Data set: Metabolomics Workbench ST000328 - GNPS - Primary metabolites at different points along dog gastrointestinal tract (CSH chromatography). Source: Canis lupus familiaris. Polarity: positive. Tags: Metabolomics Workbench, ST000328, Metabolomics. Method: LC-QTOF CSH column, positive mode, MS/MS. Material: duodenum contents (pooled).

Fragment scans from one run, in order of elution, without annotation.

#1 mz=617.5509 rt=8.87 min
50.9817 <5>
95.0850 <13>
133.0944 <15>
205.8489 <5>
222.1986 <8>
272.1266 <6>
317.7967 <11>
472.9984 <11>
493.4803 <14>
617.5540 <100>

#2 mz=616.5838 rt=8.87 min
49.0284 <3>
133.0923 <4>
188.2060 <3>
194.9778 <5>
235.1520 <6>
243.9406 <6>
457.2172 <3>
560.9290 <4>
605.1363 <3>
616.5814 <100>

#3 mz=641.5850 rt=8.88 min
90.0667 <100>
148.1578 <52>
205.7665 <26>
274.0726 <29>
316.1340 <55>
350.9668 <29>
362.9363 <31>
447.8445 <27>
482.8725 <29>
520.1914 <29>

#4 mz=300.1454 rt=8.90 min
106.0659 <100>
106.0994 <19>
143.0732 <17>
147.0223 <23>
149.0385 <11>
165.9496 <6>
175.0684 <18>
208.0537 <9>
228.9540 <6>
282.1411 <69>

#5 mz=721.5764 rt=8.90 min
59.0629 <30>
184.0666 <7>
249.0630 <11>
396.3356 <8>
397.2787 <72>
398.2874 <11>
403.4568 <10>
506.0601 <7>
516.3743 <9>
721.5859 <100>

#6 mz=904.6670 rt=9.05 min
43.9732 <2>
184.0670 <4>
369.7086 <2>
424.8235 <5>
761.0516 <2>
767.4216 <2>
819.2505 <2>
824.6943 <2>
841.8687 <2>
904.6655 <100>

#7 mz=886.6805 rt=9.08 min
97.0978 <3>
121.0983 <6>
149.1279 <5>
151.1425 <3>
197.0835 <6>
198.0861 <4>
243.2065 <3>
369.3451 <4>
750.6953 <5>
886.6765 <100>

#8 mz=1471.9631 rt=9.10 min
274.9710 <11>
593.2148 <9>
599.4981 <40>
601.4962 <15>
644.0395 <11>
675.9026 <15>
828.4307 <10>
873.4493 <100>
873.5743 <14>
874.4869 <13>

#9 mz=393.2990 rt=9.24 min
40.9383 <34>
149.0195 <100>
149.0704 <47>
208.7603 <32>
250.9790 <32>
286.8465 <43>
290.2357 <40>
312.0579 <46>
351.7669 <70>
376.3538 <32>

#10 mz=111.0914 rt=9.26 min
55.0413 <54>
55.0615 <15>
56.0483 <95>
81.0440 <16>
96.0697 <100>

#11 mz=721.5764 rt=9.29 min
59.0589 <18>
296.2818 <7>
397.1029 <8>
397.2772 <54>
512.6736 <8>
553.9727 <9>
565.4649 <15>
616.4306 <15>
676.2934 <9>
721.5808 <100>

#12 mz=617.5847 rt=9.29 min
160.9345 <8>
283.7711 <9>
295.0783 <9>
363.2765 <23>
366.4250 <9>
367.0215 <9>
397.3916 <11>
538.4402 <17>
576.9342 <11>
617.5829 <100>

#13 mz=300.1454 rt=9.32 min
45.0382 <16>
84.0868 <23>
106.0679 <100>
106.1073 <33>
107.1381 <13>
180.0246 <45>
180.0525 <17>
208.0522 <27>
236.0916 <24>
282.1272 <40>

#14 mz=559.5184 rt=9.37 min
63.0756 <8>
85.1036 <7>
101.0558 <10>
289.7137 <4>
330.7043 <7>
341.9063 <3>
406.9139 <7>
440.9554 <4>
490.0671 <4>
559.5182 <100>

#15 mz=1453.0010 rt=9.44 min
599.5049 <99>
600.5073 <40>
601.5178 <100>
602.5224 <44>

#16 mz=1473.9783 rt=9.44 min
274.9712 <40>
547.0864 <26>
548.2805 <28>
599.4976 <27>
601.5250 <63>
603.5208 <23>
604.5193 <23>
873.4745 <100>
875.4883 <86>
1190.1133 <20>

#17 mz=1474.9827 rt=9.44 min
274.9746 <59>
599.5023 <33>
601.5161 <48>
602.5370 <13>
604.1583 <15>
835.6612 <13>
855.4656 <15>
873.4662 <100>
875.4793 <37>
876.4780 <13>

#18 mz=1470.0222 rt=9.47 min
59.0592 <8>
97.0581 <4>
599.5013 <100>
600.5023 <34>
601.5152 <86>
602.5267 <40>

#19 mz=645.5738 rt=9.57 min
149.1290 <5>
193.0874 <19>
195.0669 <14>
197.0865 <20>
197.1333 <6>
219.0983 <11>
272.0607 <6>
480.1214 <9>
598.8815 <12>
645.5815 <100>

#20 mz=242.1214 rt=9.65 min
77.0368 <12>
80.0466 <10>
80.0706 <5>
83.0447 <30>
106.0661 <100>
106.1150 <9>
150.0343 <13>
168.0447 <5>
219.2377 <14>
242.1241 <20>

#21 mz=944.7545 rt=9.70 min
40.9604 <50>
109.1070 <21>
151.1144 <34>
201.1597 <35>
287.2412 <22>
466.8897 <27>
511.5758 <18>
548.9585 <26>
623.5072 <100>
942.1497 <20>

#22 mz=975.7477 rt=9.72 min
45.0441 <8>
64.9803 <4>
84.0524 <6>
577.0809 <10>
749.8634 <4>
764.9850 <4>
873.8295 <4>
928.8300 <4>
973.7275 <4>
975.7414 <100>

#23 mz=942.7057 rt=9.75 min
42.9090 <1>
159.0451 <2>
218.7615 <1>
266.2406 <1>
440.7871 <1>
485.1180 <1>
603.5411 <1>
783.8995 <1>
827.7050 <1>
942.7028 <100>

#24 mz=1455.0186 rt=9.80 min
599.5023 <14>
600.5108 <9>
601.5225 <100>
602.5223 <62>
603.5417 <25>
604.5307 <7>

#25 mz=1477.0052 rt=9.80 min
256.9583 <76>
587.5385 <32>
601.5333 <42>
624.3925 <24>
792.7401 <20>
875.4922 <100>
876.4579 <40>
877.4481 <35>
985.2791 <19>
1047.8955 <25>

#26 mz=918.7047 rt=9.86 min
201.1378 <1>
361.2598 <1>
564.0093 <2>
590.1545 <1>
608.7471 <3>
646.8206 <2>
850.6743 <1>
909.3980 <1>
915.7471 <1>
918.7026 <100>

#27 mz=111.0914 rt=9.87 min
45.9836 <11>
78.0314 <39>
81.9281 <9>
83.0632 <19>
95.0610 <12>
96.0682 <100>
96.1049 <17>
111.0884 <73>

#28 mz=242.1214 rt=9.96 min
62.9882 <8>
93.0726 <4>
104.0986 <6>
106.0180 <11>
106.0664 <100>
168.0514 <5>
178.0709 <6>
184.0803 <10>
242.1202 <36>

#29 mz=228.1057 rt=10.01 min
95.0904 <19>
98.0615 <9>
106.0666 <100>
130.0360 <10>
168.0427 <9>
179.9594 <6>
186.0569 <59>
198.2379 <13>
210.2157 <22>
220.1740 <6>

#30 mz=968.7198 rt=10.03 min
177.9127 <2>
284.8460 <2>
303.1540 <3>
387.1528 <2>
397.2463 <3>
584.1776 <3>
813.1624 <2>
887.9060 <3>
943.4816 <3>
968.7162 <100>

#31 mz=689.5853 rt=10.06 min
114.8586 <60>
192.0248 <26>
218.9740 <100>
310.0885 <41>
539.0013 <26>
563.7767 <34>
649.2932 <43>
650.0051 <47>
687.6546 <28>
689.5870 <54>

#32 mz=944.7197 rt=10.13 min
40.9599 <4>
236.2443 <2>
281.1425 <2>
341.9327 <2>
500.9792 <2>
627.3771 <2>
661.4291 <2>
801.9158 <2>
877.7146 <2>
944.7195 <100>

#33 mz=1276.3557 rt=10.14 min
169.9990 <21>
221.0802 <64>
281.0403 <37>
298.1722 <28>
341.0230 <60>
355.0726 <100>
429.0782 <53>
503.1046 <67>
624.1892 <22>
1053.6361 <30>

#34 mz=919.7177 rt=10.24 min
267.0286 <1>
334.0123 <1>
498.4191 <1>
577.1243 <3>
673.8511 <1>
807.9587 <1>
851.7089 <1>
858.2410 <1>
912.9312 <1>
919.7081 <100>

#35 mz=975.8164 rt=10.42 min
45.0450 <59>
67.0540 <63>
126.0979 <25>
203.1752 <93>
235.2827 <24>
627.5225 <40>
653.5436 <100>
654.5518 <76>
673.5284 <26>
975.8203 <42>

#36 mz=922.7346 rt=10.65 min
59.0670 <2>
238.9601 <1>
360.9160 <2>
638.4767 <2>
677.9664 <2>
790.0010 <2>
800.3531 <1>
854.7148 <1>
904.8551 <2>
922.7382 <100>

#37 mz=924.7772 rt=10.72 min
189.1523 <30>
191.0923 <37>
263.2400 <26>
579.5336 <32>
603.5234 <100>
623.4868 <35>
625.5339 <28>
784.4512 <27>
796.7214 <37>
840.7805 <29>

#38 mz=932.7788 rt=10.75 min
216.9179 <8>
499.8986 <3>
545.1992 <3>
625.4893 <5>
628.0236 <3>
629.5522 <8>
637.5638 <3>
647.4943 <4>
657.8240 <10>
932.7760 <100>

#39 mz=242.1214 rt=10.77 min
57.0751 <6>
74.0895 <8>
93.0555 <19>
106.0671 <100>
106.1167 <6>
124.0199 <8>
168.0530 <11>
178.0830 <7>
182.0676 <11>
242.1241 <38>

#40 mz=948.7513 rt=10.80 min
117.0904 <17>
117.1107 <10>
219.8230 <6>
226.9472 <6>
286.9867 <6>
336.9105 <18>
608.8647 <10>
766.6909 <8>
837.2367 <7>
948.7451 <100>

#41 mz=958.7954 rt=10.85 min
74.0916 <5>
180.1115 <5>
315.2173 <9>
420.8686 <3>
461.3747 <4>
651.5141 <9>
651.5679 <4>
673.5140 <13>
677.5430 <4>
958.7917 <100>

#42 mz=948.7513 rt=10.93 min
41.9628 <2>
226.9349 <2>
336.7110 <6>
422.6707 <2>
431.5081 <1>
494.9716 <1>
540.8028 <2>
627.5235 <2>
838.3813 <2>
948.7517 <100>

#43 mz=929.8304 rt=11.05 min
45.0459 <100>
147.1151 <18>
603.5351 <38>
604.5585 <23>
605.5433 <34>
627.5443 <29>
628.5229 <19>
629.5574 <34>
631.5724 <43>
632.5844 <21>

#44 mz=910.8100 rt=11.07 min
60.0574 <10>
71.0865 <13>
564.5117 <11>
586.8296 <10>
589.5563 <100>
613.5478 <62>
613.6078 <14>
623.4949 <22>
625.5076 <10>
628.5450 <10>

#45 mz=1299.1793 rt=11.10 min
441.2236 <5>
482.5780 <5>
673.5887 <100>
674.0513 <4>
674.4568 <6>
674.5897 <62>
803.5497 <10>
841.5291 <4>
899.4358 <6>
1091.3475 <6>

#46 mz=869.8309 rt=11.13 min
582.5491 <100>
582.7070 <4>
583.5522 <6>
584.5619 <27>

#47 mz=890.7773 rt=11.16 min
99.1163 <6>
268.2173 <12>
403.4103 <5>
575.5255 <9>
589.5064 <10>
593.5409 <27>
594.5570 <7>
603.5339 <27>
603.6015 <10>
890.7686 <100>

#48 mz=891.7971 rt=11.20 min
233.8785 <41>
286.0559 <32>
589.5123 <65>
590.5287 <100>
590.5887 <41>
591.4957 <31>
593.5432 <91>
603.5494 <88>
604.5444 <77>
606.5255 <28>

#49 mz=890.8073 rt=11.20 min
95.0811 <9>
327.2762 <10>
560.8483 <10>
575.5001 <21>
589.5179 <53>
590.5167 <19>
593.5460 <55>
593.6357 <11>
603.5423 <100>
724.4169 <13>

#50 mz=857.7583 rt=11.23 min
160.9419 <2>
176.9287 <10>
394.2988 <4>
558.3707 <2>
573.4814 <4>
601.5256 <3>
601.6330 <2>
709.4871 <2>
828.0575 <2>
857.7604 <100>

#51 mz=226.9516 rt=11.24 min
49.9697 <11>
81.0383 <9>
81.0705 <23>
90.9776 <100>
91.0279 <12>
106.0606 <24>
113.1472 <9>
220.1059 <9>

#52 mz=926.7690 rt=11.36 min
116.1120 <2>
199.1452 <4>
217.8364 <3>
339.2954 <6>
580.4405 <3>
594.8626 <4>
641.6069 <4>
664.7372 <2>
876.6948 <2>
926.7607 <100>

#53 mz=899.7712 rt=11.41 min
97.0733 <3>
151.9902 <2>
221.2318 <3>
324.3436 <4>
328.1786 <2>
328.6516 <3>
541.4866 <3>
619.6224 <6>
756.4478 <4>
899.7833 <100>

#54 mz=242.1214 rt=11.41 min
51.0281 <10>
93.0568 <12>
93.0832 <10>
106.0671 <100>
107.0072 <9>
123.1117 <17>
150.0331 <20>
178.0719 <12>
214.0891 <8>
242.1226 <35>

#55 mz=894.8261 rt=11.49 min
95.0887 <8>
153.1630 <10>
287.2298 <6>
311.3314 <8>
573.5554 <100>
578.5681 <7>
593.5682 <7>
594.5519 <8>
597.5538 <24>
597.6187 <7>

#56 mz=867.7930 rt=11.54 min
90.9738 <7>
111.1139 <7>
565.5189 <17>
566.5250 <21>
579.5259 <10>
593.5469 <7>
594.5403 <17>
595.5474 <9>
608.5662 <12>
867.7803 <100>

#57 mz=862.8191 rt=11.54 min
71.0787 <10>
563.4911 <11>
565.5586 <54>
565.6332 <12>
565.7141 <8>
575.5049 <16>
589.5607 <100>
589.7056 <10>
784.4130 <16>
858.4638 <9>

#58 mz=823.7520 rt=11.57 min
117.0920 <10>
157.9169 <8>
362.1027 <11>
425.5101 <7>
535.2869 <7>
604.8122 <7>
637.6942 <6>
659.7203 <7>
817.5574 <5>
823.7527 <100>

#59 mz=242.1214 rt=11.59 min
106.0645 <100>
106.8645 <11>
150.0412 <7>
182.0594 <31>
182.0858 <4>
242.1186 <15>

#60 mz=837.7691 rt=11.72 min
291.7707 <3>
330.7046 <3>
486.3837 <5>
535.5370 <6>
561.4967 <3>
618.1981 <5>
657.8684 <3>
666.0965 <5>
754.2100 <3>
837.7719 <100>

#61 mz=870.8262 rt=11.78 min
99.0829 <9>
135.1187 <10>
183.2110 <8>
287.2299 <9>
305.2375 <9>
549.5635 <100>
549.7052 <10>
569.5333 <8>
597.5492 <23>
853.8111 <9>

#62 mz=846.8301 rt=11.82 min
97.1030 <25>
129.0903 <18>
265.2520 <9>
473.3130 <8>
547.5290 <11>
549.5638 <100>
573.5583 <85>
587.5901 <15>
591.5557 <7>
601.5794 <20>

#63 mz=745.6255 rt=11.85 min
89.0595 <29>
200.9491 <37>
267.2642 <67>
332.0129 <100>
332.0627 <29>
429.0876 <42>
432.8735 <31>
561.4816 <24>
719.6418 <26>
735.7063 <29>

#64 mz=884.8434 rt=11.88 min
111.1180 <8>
287.2356 <7>
340.3582 <7>
558.8492 <4>
563.5763 <100>
563.8080 <4>
564.5712 <11>
597.5582 <8>
611.5682 <24>
671.6710 <5>

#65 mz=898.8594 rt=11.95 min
123.1162 <8>
139.1517 <9>
203.1829 <8>
269.2297 <7>
287.2345 <12>
577.5932 <100>
578.6000 <8>
597.5622 <17>
625.5908 <18>
881.8188 <9>

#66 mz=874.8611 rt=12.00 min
97.1010 <7>
263.2321 <11>
403.3595 <27>
403.4515 <7>
559.5390 <5>
573.5675 <24>
575.5823 <20>
577.5921 <100>
601.5901 <50>
603.6083 <5>

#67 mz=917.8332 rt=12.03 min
59.0612 <6>
228.2236 <5>
230.9392 <4>
267.0621 <4>
323.1508 <5>
377.8506 <5>
727.8462 <6>
732.5197 <10>
848.2803 <6>
917.8337 <100>

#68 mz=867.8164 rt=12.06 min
219.7909 <3>
329.6816 <4>
549.3133 <11>
589.5822 <2>
595.1069 <2>
688.7786 <2>
771.7000 <2>
784.9764 <2>
862.4871 <3>
867.8095 <100>

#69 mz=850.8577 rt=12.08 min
97.1010 <9>
265.2511 <5>
285.2744 <6>
549.5626 <35>
577.5893 <100>
579.5569 <5>
591.5911 <12>
605.6298 <17>
731.7684 <6>
805.3362 <6>

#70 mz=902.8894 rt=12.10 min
45.0444 <44>
240.9924 <36>
275.0496 <84>
559.5446 <38>
575.5624 <36>
600.5043 <49>
601.5887 <100>
603.5236 <51>
603.5949 <49>
605.6211 <73>

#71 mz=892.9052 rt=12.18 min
71.0881 <32>
85.1002 <18>
549.5490 <24>
563.5634 <20>
563.6007 <13>
591.6087 <100>
592.6224 <13>
619.6309 <90>
647.6562 <13>
824.6570 <14>

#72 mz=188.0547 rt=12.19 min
58.0306 <12>
93.0596 <100>
106.0655 <23>
188.0520 <7>

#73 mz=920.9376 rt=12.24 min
89.0626 <40>
267.2648 <65>
452.8499 <31>
535.5403 <91>
563.5970 <52>
577.5888 <92>
605.5992 <34>
619.6252 <66>
647.6559 <100>
647.7057 <79>

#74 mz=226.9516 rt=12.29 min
72.9603 <34>
73.0636 <37>
89.0572 <86>
102.8767 <36>
106.0660 <100>
114.0800 <57>
125.0927 <36>
130.0759 <33>
131.8501 <36>
142.9850 <43>

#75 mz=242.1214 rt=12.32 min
80.0454 <18>
93.0719 <8>
96.9394 <35>
96.9690 <8>
106.0656 <100>
107.0198 <6>
137.1048 <10>
168.0466 <34>
182.0602 <10>
182.0835 <8>

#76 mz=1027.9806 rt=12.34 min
81.0672 <7>
83.0836 <8>
369.3444 <10>
681.6898 <7>
695.7067 <35>
696.7240 <8>
739.6993 <25>
983.9869 <100>
984.9823 <14>
1027.9773 <49>

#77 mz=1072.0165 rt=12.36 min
45.0455 <100>
45.0744 <17>
97.1005 <29>
220.8306 <38>
320.2594 <20>
547.5316 <23>
554.5104 <31>
773.7821 <19>
860.8719 <34>
1036.0464 <25>

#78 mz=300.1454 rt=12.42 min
62.0692 <5>
89.0585 <8>
96.0951 <7>
106.0638 <61>
150.0310 <8>
165.0450 <7>
252.0896 <7>
258.0970 <11>
261.1831 <6>
300.1444 <100>

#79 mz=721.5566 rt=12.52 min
59.0586 <81>
331.0901 <11>
397.2726 <100>
397.3329 <13>
425.3294 <11>
426.8120 <18>
444.1917 <13>
460.7730 <10>
685.0978 <10>
721.5583 <63>

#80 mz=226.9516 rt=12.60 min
90.9777 <100>
91.0272 <16>
106.0642 <18>
122.9751 <17>
134.0363 <25>
134.0635 <21>
149.1394 <37>
174.0378 <14>
186.0533 <55>
195.2343 <37>

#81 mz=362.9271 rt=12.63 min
90.9773 <100>
158.9640 <13>
209.1084 <6>

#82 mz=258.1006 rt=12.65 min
80.0601 <7>
93.0573 <39>
93.1220 <5>
106.0638 <100>
125.1065 <7>
186.0582 <17>
194.0377 <10>
220.0484 <14>
222.0877 <7>
240.0899 <9>

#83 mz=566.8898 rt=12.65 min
90.9718 <21>
113.1104 <18>
158.9640 <28>
226.9473 <100>
227.0200 <15>
367.3701 <11>
473.6918 <10>
490.7878 <11>
535.4841 <12>
541.3499 <12>

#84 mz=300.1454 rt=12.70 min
106.0681 <100>
106.1047 <16>
106.1310 <7>
111.0319 <5>
144.1770 <27>
144.8656 <5>
161.1399 <5>
224.0545 <14>
252.7202 <8>
282.1296 <13>

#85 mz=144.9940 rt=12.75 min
41.0378 <17>
44.0477 <17>
59.0619 <36>
62.9293 <100>
63.0005 <7>
75.8738 <8>
84.9590 <8>
111.0253 <9>
139.1736 <8>

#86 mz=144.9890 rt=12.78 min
62.9286 <100>
62.9840 <5>
63.0022 <11>
84.9590 <45>
85.0302 <6>
86.0639 <6>
103.9565 <8>
129.0552 <4>

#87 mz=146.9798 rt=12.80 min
59.1822 <8>
64.9279 <100>
79.6778 <13>
90.3085 <6>
97.8420 <6>
102.5041 <7>
107.7134 <6>
108.3423 <15>
114.5879 <6>

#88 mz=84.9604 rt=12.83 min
40.0540 <24>
40.9682 <100>
40.9875 <22>
47.9722 <18>
79.0290 <19>
80.0868 <36>
80.9961 <24>
84.9569 <76>

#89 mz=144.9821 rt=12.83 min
62.9306 <100>
62.9992 <10>
63.0624 <6>
84.9576 <9>
84.9933 <8>
103.9550 <29>

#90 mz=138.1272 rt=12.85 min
40.9682 <7>
53.0466 <8>
58.0710 <15>
63.0435 <13>
69.9981 <7>
77.0407 <40>
96.0784 <100>
96.1101 <17>
111.9025 <8>
113.0917 <11>

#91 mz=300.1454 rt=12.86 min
106.0635 <68>
155.0143 <10>
163.0211 <57>
206.0388 <62>
210.0809 <25>
223.9945 <21>
253.1827 <10>
260.1338 <14>
282.1329 <41>
300.1426 <100>

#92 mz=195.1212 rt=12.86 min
43.0591 <36>
45.0351 <65>
108.0497 <39>
116.9670 <100>
125.9338 <9>
137.9478 <13>
139.1442 <8>

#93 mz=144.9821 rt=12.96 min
42.0317 <33>
42.0470 <9>
62.9294 <100>
62.9653 <7>
62.9930 <5>
103.9542 <22>

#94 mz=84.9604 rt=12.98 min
40.9712 <100>
40.9912 <15>
68.7589 <9>

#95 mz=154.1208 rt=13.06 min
77.0454 <19>
77.0692 <14>
87.9956 <10>
118.9890 <10>
137.0945 <100>
138.0830 <23>

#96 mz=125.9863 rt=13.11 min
40.9704 <100>
42.6215 <8>
54.3449 <5>
71.6004 <5>
75.0504 <5>
84.8241 <5>
84.9615 <31>
89.2626 <5>
91.2746 <6>

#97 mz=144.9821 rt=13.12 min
62.9303 <100>
63.0034 <9>
80.9447 <9>
81.9706 <5>
103.9517 <100>
104.0453 <6>
104.0727 <6>

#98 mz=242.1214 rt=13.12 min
46.0307 <8>
51.9418 <6>
93.0506 <27>
106.0660 <100>
123.0073 <8>
168.0508 <8>
200.1021 <6>
211.0570 <8>
214.0856 <9>
233.7937 <7>

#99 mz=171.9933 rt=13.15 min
56.9200 <7>
62.9277 <100>
62.9533 <8>
62.9984 <12>
63.0255 <11>
130.9697 <42>
133.0933 <6>

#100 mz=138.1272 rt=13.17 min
42.0352 <23>
59.0813 <22>
77.0362 <95>
79.0547 <65>
81.1090 <28>
82.0720 <76>
110.0736 <100>

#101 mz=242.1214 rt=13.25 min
93.0558 <13>
106.0596 <100>
106.0892 <22>
127.0212 <10>
136.8636 <10>
143.0586 <31>
201.1186 <53>
201.8387 <10>
238.9688 <13>
239.2884 <11>

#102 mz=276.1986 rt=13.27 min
59.0325 <72>
66.8907 <8>
78.8699 <100>
78.9125 <12>
110.8930 <14>
112.9261 <8>
115.0933 <60>
188.0305 <9>
258.1454 <30>
266.8089 <7>

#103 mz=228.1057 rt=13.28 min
59.0588 <47>
69.0689 <34>
69.0884 <10>
81.0688 <21>
102.0746 <10>
168.0425 <100>
169.0802 <16>
201.1098 <25>
213.9879 <10>
219.9550 <24>

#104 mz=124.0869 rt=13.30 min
40.0573 <7>
41.9664 <7>
42.0336 <100>
68.9879 <7>
83.0625 <44>
83.0877 <7>
122.0088 <7>
124.0833 <60>

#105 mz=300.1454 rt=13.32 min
45.0361 <25>
99.9097 <7>
106.0628 <35>
156.9033 <6>
176.7837 <10>
186.9220 <6>
189.2222 <6>
238.9776 <6>
239.9022 <12>
300.1417 <100>

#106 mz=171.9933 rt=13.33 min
53.0236 <5>
62.9283 <100>
62.9760 <8>
69.8973 <5>
84.0495 <6>
119.8583 <4>
130.9621 <46>
130.9940 <10>
131.0703 <5>

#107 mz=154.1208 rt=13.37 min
67.0546 <25>
67.0693 <16>
95.0618 <9>
95.1001 <9>
109.0967 <32>
110.0545 <100>
123.9580 <11>
141.1431 <9>

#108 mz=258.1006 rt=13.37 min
106.0680 <100>
136.0446 <7>
140.1407 <10>
140.9198 <24>
144.0100 <8>
150.8092 <9>
171.1018 <28>
182.9117 <9>
215.9495 <9>
258.0978 <22>

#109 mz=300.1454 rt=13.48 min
60.0809 <92>
106.0627 <42>
118.9952 <43>
165.0334 <23>
175.0314 <20>
178.0793 <100>
212.1167 <35>
214.0466 <20>
245.1638 <30>
252.0953 <48>

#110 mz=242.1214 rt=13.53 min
45.0154 <13>
77.0392 <13>
93.0514 <45>
106.0662 <96>
120.0427 <100>
120.0761 <25>
120.9331 <14>
173.0698 <40>
180.0136 <13>
200.0934 <19>

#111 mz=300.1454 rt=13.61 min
45.0350 <18>
45.0491 <7>
106.0658 <100>
106.1107 <10>
152.9544 <16>
181.2331 <5>
222.2834 <7>
237.9308 <5>
282.1288 <15>
300.1479 <44>

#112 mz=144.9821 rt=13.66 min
62.9294 <100>
63.0209 <5>
103.9552 <22>
103.9890 <4>
131.0735 <11>

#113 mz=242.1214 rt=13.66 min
88.9094 <6>
93.0506 <11>
106.0613 <100>
106.1008 <10>
135.0424 <8>
157.0793 <14>
157.1057 <11>
197.0450 <7>
198.0633 <8>
236.1967 <6>

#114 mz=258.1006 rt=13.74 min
58.0689 <29>
81.0684 <20>
82.0546 <38>
93.0563 <100>
93.1064 <12>
143.1853 <11>
149.8638 <12>
182.1181 <14>
217.1846 <14>
240.0757 <11>

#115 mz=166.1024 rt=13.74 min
84.9557 <18>
94.0546 <24>
94.0834 <22>
114.8755 <10>
121.9841 <9>
124.0870 <100>
130.1371 <9>
141.1098 <11>

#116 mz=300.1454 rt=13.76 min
78.0390 <16>
106.0687 <100>
106.1180 <12>
113.0291 <21>
144.9800 <62>
168.0449 <57>
224.2674 <15>
236.1106 <13>
282.1322 <47>
296.0554 <13>

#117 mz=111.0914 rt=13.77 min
44.0688 <28>
51.1956 <28>
67.0416 <100>

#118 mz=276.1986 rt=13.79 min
51.9916 <12>
58.0622 <14>
87.0635 <100>
112.0263 <13>
116.9179 <9>
153.1037 <12>
168.9943 <18>
174.9250 <10>
226.1201 <9>
251.9077 <12>
